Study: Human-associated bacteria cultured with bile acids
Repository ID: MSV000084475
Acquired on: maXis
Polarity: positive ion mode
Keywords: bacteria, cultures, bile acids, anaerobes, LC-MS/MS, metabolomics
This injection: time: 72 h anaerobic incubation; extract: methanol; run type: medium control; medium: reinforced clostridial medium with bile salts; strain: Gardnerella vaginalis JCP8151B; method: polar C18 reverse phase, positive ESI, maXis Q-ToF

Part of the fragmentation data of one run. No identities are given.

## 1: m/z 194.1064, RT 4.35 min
97.9758 <6>  105.0575 <9>  107.0320 <77>  108.0341 <14>  115.0165 <5>  120.0642 <8>  134.9456 <4>  135.0290 <100>
136.0356 <8>  138.0750 <5>  140.9388 <6>  145.0626 <7>  152.0709 <4>  170.8971 <5>  178.8936 <5>  181.0361 <5>
194.1048 <4>

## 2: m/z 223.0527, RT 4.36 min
80.9281 <20>  80.9726 <34>  84.9423 <21>  90.0260 <36>  129.0475 <24>  134.9235 <23>  135.1069 <22>  151.0710 <16>
152.0112 <28>  152.9382 <30>  154.9266 <26>  159.1031 <22>  168.8797 <15>  176.9688 <25>  180.1209 <23>  190.9860 <39>
194.9786 <19>  207.0209 <92>  209.0012 <100>  209.9974 <22>

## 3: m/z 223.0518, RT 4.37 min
84.9447 <11>  101.9314 <15>  141.9459 <13>  153.9450 <11>  158.9519 <10>  162.0514 <13>  176.9728 <16>  178.9187 <15>
190.9362 <10>  190.9926 <24>  199.9866 <14>  207.0211 <100>  208.0132 <8>  208.9984 <22>  209.9519 <10>  210.0009 <24>
211.0015 <17>

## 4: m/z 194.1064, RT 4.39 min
82.0459 <6>  85.9263 <5>  95.0227 <9>  97.9730 <15>  98.0403 <6>  98.0746 <7>  102.9504 <6>  105.0289 <4>
107.0317 <29>  108.0371 <8>  123.9680 <5>  132.9460 <6>  135.0277 <100>  136.9052 <6>  154.9382 <5>  184.9818 <6>
188.9616 <7>

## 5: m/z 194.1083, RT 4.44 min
77.0198 <5>  79.0331 <11>  83.0667 <4>  106.0355 <5>  107.0326 <54>  135.0281 <100>  136.0344 <4>  136.9819 <5>
172.9382 <5>  178.0456 <5>

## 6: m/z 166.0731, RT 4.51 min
80.0363 <6>  84.9399 <100>  93.0510 <10>  94.0552 <7>  102.9505 <8>  103.0417 <15>  105.0389 <7>  120.0637 <19>
148.0264 <5>  157.9722 <5>

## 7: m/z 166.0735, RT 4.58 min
79.0339 <11>  80.0363 <5>  84.9408 <100>  85.9450 <4>  90.9730 <5>  91.0360 <4>  96.0499 <5>  102.9352 <5>
102.9515 <9>  103.0377 <11>  110.0427 <4>  119.0709 <5>  120.0637 <29>  121.0602 <6>  123.0768 <12>  124.0681 <9>
125.0674 <5>  148.0630 <5>

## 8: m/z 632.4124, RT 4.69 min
355.2577 <100>  356.2617 <29>  373.2680 <13>  431.2732 <19>  432.2787 <5>  447.2376 <14>  448.2425 <5>  465.2508 <31>
466.2560 <9>  483.2568 <8>

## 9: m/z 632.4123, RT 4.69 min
355.2578 <100>  356.2615 <25>  357.2624 <5>  373.2697 <22>  374.2747 <4>  431.2746 <21>  432.2783 <5>  447.2392 <17>
448.2390 <4>  465.2492 <22>  466.2557 <6>  483.2636 <8>

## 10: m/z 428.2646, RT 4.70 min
199.1355 <4>  245.1440 <4>  337.2447 <5>  355.2574 <100>  356.2603 <29>  373.2679 <6>

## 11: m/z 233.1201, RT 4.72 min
91.0346 <18>  95.0674 <27>  105.0518 <19>  107.0678 <40>  118.0115 <13>  119.0285 <9>  119.0694 <9>  131.0671 <10>
133.0291 <13>  144.0411 <10>  145.0957 <9>  150.1207 <10>  164.0583 <13>  170.0654 <36>  173.0780 <9>  177.0406 <18>
177.0715 <20>  178.0625 <10>  185.0378 <15>  186.1305 <11>  188.1069 <11>  195.9952 <10>  197.0920 <18>  197.1173 <13>
206.1037 <51>  215.1052 <48>  224.1124 <100>  231.0273 <11>

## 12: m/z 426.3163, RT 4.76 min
199.1361 <8>  213.1504 <5>  245.1428 <9>  254.1912 <4>  273.1782 <4>  355.2564 <100>  356.2591 <20>  357.2625 <4>
373.2687 <7>  393.2056 <10>  394.2112 <4>  411.2158 <18>  412.2182 <6>

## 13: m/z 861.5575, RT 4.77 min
260.0912 <4>  355.2572 <8>  431.2718 <28>  431.3463 <4>  449.2424 <5>  453.2540 <100>  454.2586 <18>  471.2634 <11>
646.9073 <5>  651.3905 <9>  657.4053 <6>  657.8890 <5>  788.5177 <6>  789.5230 <6>  839.5663 <8>  840.5802 <5>
841.5439 <5>  843.5547 <4>  857.5341 <11>  858.5561 <6>  859.5247 <6>  861.5520 <67>

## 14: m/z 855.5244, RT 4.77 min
138.0814 <4>  345.2041 <5>  355.2572 <10>  431.2740 <26>  432.2850 <7>  447.2362 <29>  448.2548 <11>  453.2574 <20>
454.2803 <4>  456.2483 <6>  459.2374 <4>  464.8590 <4>  465.2523 <54>  466.2480 <12>  483.2668 <6>  484.2729 <4>
521.2465 <7>  587.6927 <4>  624.3616 <6>  624.8862 <7>  625.3983 <4>  642.9136 <4>  651.3787 <12>  651.8837 <5>
751.0316 <6>  839.6100 <4>  840.2930 <4>  855.5311 <100>

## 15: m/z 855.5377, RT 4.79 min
120.0634 <4>  414.3013 <6>  431.2745 <12>  447.2399 <43>  448.2453 <12>  448.7537 <5>  449.2408 <6>  453.2594 <29>
465.2501 <100>  466.2534 <22>  467.2550 <9>  475.3274 <4>  483.2683 <24>  484.2488 <5>  489.2729 <5>  606.8919 <4>
688.8101 <6>  822.1862 <4>  855.5297 <80>

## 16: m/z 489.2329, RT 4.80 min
80.9284 <16>  95.0697 <10>  108.0235 <9>  131.0709 <8>  185.1177 <13>  187.1375 <7>  207.0219 <7>  236.2977 <7>
285.9509 <9>  295.2443 <8>  319.2403 <10>  337.2442 <12>  348.3591 <10>  355.2605 <15>  393.1971 <12>  411.2135 <20>
421.2401 <7>  429.2276 <52>  431.2737 <52>  432.2716 <19>  433.2407 <10>  435.2371 <9>  447.2328 <69>  453.2507 <40>
456.2476 <17>  465.2504 <100>  466.2503 <13>  483.2617 <32>

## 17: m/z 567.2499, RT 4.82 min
112.0721 <8>  119.0653 <10>  155.0699 <9>  156.9317 <10>  158.9495 <19>  238.1610 <9>  266.8986 <6>  271.1073 <11>
317.0495 <7>  391.3126 <10>  409.9471 <8>  423.8071 <9>  428.8498 <7>  431.2728 <23>  447.2621 <11>  448.2376 <7>
453.2559 <100>  454.2549 <42>  456.2441 <10>  471.2859 <16>  481.1133 <9>  483.2487 <8>  494.1730 <8>  496.2541 <9>
506.1967 <8>  519.2026 <9>  521.2358 <18>  522.2553 <11>

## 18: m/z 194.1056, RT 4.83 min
78.9775 <13>  79.0341 <8>  84.9157 <7>  98.0404 <9>  100.0587 <8>  107.0317 <42>  108.0356 <14>  133.0485 <5>
135.0280 <100>  161.0526 <9>  168.9131 <9>

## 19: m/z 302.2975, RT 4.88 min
84.0579 <4>  88.0184 <4>  88.0580 <30>  98.0771 <4>  104.0545 <5>  106.0692 <27>  109.0480 <3>  130.9945 <5>
194.8897 <3>  204.8754 <3>  231.0535 <3>  243.1133 <3>  254.1856 <4>  255.0365 <3>  256.2482 <3>  269.0989 <2>
284.2880 <32>  285.2946 <6>  302.2957 <100>

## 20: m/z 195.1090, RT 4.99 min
79.0351 <6>  84.9406 <15>  85.9258 <6>  100.9069 <6>  106.0286 <6>  107.0309 <56>  108.0389 <9>  123.0343 <6>
124.0955 <5>  135.0303 <100>  137.0255 <8>  149.0952 <4>  154.0637 <9>  161.9429 <9>  177.1274 <7>  186.9231 <4>

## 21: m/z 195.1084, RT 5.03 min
79.0338 <8>  84.9420 <7>  107.0321 <41>  108.0382 <4>  135.0290 <100>  136.0324 <12>  149.0293 <4>

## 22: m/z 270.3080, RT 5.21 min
85.0815 <2>  100.0564 <4>  100.0933 <2>  102.1100 <3>  103.1073 <2>  110.0579 <3>  130.9826 <2>  132.9123 <2>
140.9388 <2>  155.9995 <2>  162.0237 <1>  184.1925 <3>  185.8479 <1>  186.1692 <3>  186.2094 <19>  187.2135 <10>
187.8681 <1>  188.9067 <2>  214.9438 <3>  230.9689 <2>  240.8698 <2>  249.0035 <2>  249.0719 <2>  264.0945 <1>
268.1413 <2>  268.1998 <1>  270.3067 <100>

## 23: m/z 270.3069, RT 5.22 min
85.0805 <1>  95.0641 <1>  102.1098 <4>  113.1503 <1>  132.0151 <1>  150.9256 <1>  184.1004 <1>  184.1930 <2>
186.2093 <25>  224.9301 <1>  270.3065 <100>

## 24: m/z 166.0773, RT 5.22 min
78.0204 <12>  84.9403 <100>  102.9513 <11>  103.0376 <15>  106.0193 <12>  117.0401 <9>  119.0542 <7>  120.0643 <30>
120.9654 <7>  124.0208 <6>  125.0711 <18>  125.9704 <10>  130.9603 <8>  133.9263 <9>  133.9962 <7>  161.0400 <13>

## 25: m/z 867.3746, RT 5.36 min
90.9598 <6>  197.1174 <4>  200.9410 <5>  226.9384 <4>  264.9250 <5>  330.8682 <4>  435.7372 <4>  437.1951 <8>
440.9048 <5>  446.8702 <4>  453.1614 <100>  454.1699 <34>  455.1654 <10>  456.1583 <5>  503.2730 <5>  538.8553 <4>
541.1660 <4>  660.9145 <4>  663.1133 <4>  696.7549 <4>

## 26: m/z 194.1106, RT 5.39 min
77.0204 <10>  98.0424 <8>  105.0495 <5>  107.0325 <56>  117.9180 <6>  121.0845 <7>  124.9751 <8>  131.0297 <8>
135.0291 <100>  158.9257 <8>  192.0718 <15>

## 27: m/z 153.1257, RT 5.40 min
80.0376 <8>  83.0565 <18>  104.0432 <11>  110.0567 <11>  112.0867 <10>  117.9793 <10>  135.0161 <7>  153.1254 <100>

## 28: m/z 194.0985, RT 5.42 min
79.0328 <8>  84.9387 <5>  95.0179 <8>  95.0326 <8>  107.0121 <8>  107.0322 <88>  114.9011 <7>  120.0266 <7>
120.0649 <8>  124.0359 <7>  135.0286 <100>  136.0326 <19>  148.8866 <9>  149.0497 <8>

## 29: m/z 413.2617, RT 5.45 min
91.0369 <7>  107.0670 <11>  119.0688 <100>  135.0638 <30>  294.9012 <5>  413.2650 <13>

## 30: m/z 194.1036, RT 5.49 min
79.0324 <6>  93.0531 <5>  107.0326 <56>  108.0327 <6>  135.0293 <100>  135.0781 <8>  136.0337 <11>  138.9885 <7>
139.0188 <7>  146.0873 <10>  161.0178 <5>
